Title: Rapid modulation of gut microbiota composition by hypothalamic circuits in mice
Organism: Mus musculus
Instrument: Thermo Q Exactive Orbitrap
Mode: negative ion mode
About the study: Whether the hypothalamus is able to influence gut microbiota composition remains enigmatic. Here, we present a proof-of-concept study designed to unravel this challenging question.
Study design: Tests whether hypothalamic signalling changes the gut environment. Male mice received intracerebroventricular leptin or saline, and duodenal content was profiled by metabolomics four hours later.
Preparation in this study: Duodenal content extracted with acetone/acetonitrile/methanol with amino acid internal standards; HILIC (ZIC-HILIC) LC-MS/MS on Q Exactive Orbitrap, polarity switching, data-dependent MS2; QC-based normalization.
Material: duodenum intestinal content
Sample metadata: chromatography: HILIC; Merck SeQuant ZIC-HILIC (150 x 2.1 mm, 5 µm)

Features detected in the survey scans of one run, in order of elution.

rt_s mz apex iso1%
1806 229.006 2.1e5 -
1806 121.953 3.6e4 -
1809 141.021 1.6e4 -
1812 187.062 3.6e4 -
1812 251.838 3.4e4 -
1812 136.911 2.0e4 -
1812 151.041 1.9e4 -
1816 182.983 4.7e5 -
1816 83.026 4.3e5 -
1816 182.998 3.0e5 -
1816 183.005 1.5e5 -
1816 183.057 6.6e4 -
1816 171.833 2.8e4 -
1816 186.043 2.7e4 -
1816 90.987 2.6e4 -
1816 162.914 2.5e4 -
1816 128.996 2.3e4 -
1816 185.896 2.1e4 -
1816 157.873 1.9e4 -
1819 112.991 7.1e4 -
1819 138.972 5.2e4 -
1819 182.973 4.8e4 -
1819 120.929 3.3e4 -
1819 253.835 3.1e4 -
1819 227.129 2.7e4 -
1819 400.279 2.7e4 -
1819 280.854 2.7e4 -
1819 180.974 2.3e4 -
1819 185.023 1.8e4 -
1822 66.010 4.0e5 -
1822 134.977 3.9e4 -
1822 229.089 3.9e4 -
1822 136.036 3.2e4 -
1822 236.005 2.9e4 -
1822 311.794 2.7e4 -
1822 202.930 2.6e4 -
1822 177.042 2.5e4 -
1822 152.011 2.1e4 -
1822 74.940 2.1e4 -
1822 211.036 2.0e4 -
1822 164.000 1.9e4 -
1826 91.028 1.5e5 -
1826 140.011 5.3e4 -
1826 137.000 4.5e4 -
1826 94.973 2.9e4 -
1826 279.961 2.1e4 -
1826 304.236 2.0e4 -
1826 218.876 1.9e4 -
1826 172.099 1.8e4 -
1829 132.869 6.1e5 -
1829 83.026 4.4e5 -
1829 182.924 7.1e4 -
1829 112.983 5.8e4 -
1829 146.037 3.9e4 -
1829 325.239 3.5e4 -
1829 201.125 3.5e4 -
1829 184.985 2.5e4 -
1829 193.052 2.1e4 -
1829 273.076 1.9e4 -
1832 293.177 4.1e4 -
1832 212.980 2.5e4 -
1832 193.979 2.4e4 -
1832 126.882 2.3e4 -
1835 90.993 8.6e4 -
1835 200.932 2.9e4 -
1835 132.990 2.5e4 -
1835 134.051 2.1e4 -
1839 137.000 5.2e4 -
1839 91.012 4.4e4 -
1839 208.846 3.1e4 -
1839 154.920 2.8e4 -
1839 117.930 2.5e4 -
1839 183.011 2.3e4 -
1839 167.011 2.2e4 -
1842 145.925 2.4e4 -
1848 132.869 6.3e5 -
1848 62.993 2.4e4 -
1851 207.838 2.3e4 -
1855 132.993 7.8e5 3
1855 182.997 3.2e5 -
1855 180.925 2.6e4 -
1855 295.820 2.5e4 -
1855 295.228 2.4e4 -
1855 180.034 2.3e4 -
1855 213.938 2.1e4 -
1855 192.035 2.0e4 -
1855 140.048 1.7e4 -
1858 112.991 6.7e4 -
1858 112.897 3.8e4 -
1858 514.284 3.0e4 -
1858 213.000 2.7e4 -
1858 201.078 2.5e4 -
1858 164.892 2.1e4 -
1858 104.036 2.0e4 -
1861 175.062 3.5e4 -
1861 90.011 2.8e4 -
1861 167.047 2.7e4 -
1861 205.037 2.5e4 -
1861 313.099 2.4e4 -
1861 86.997 2.4e4 -
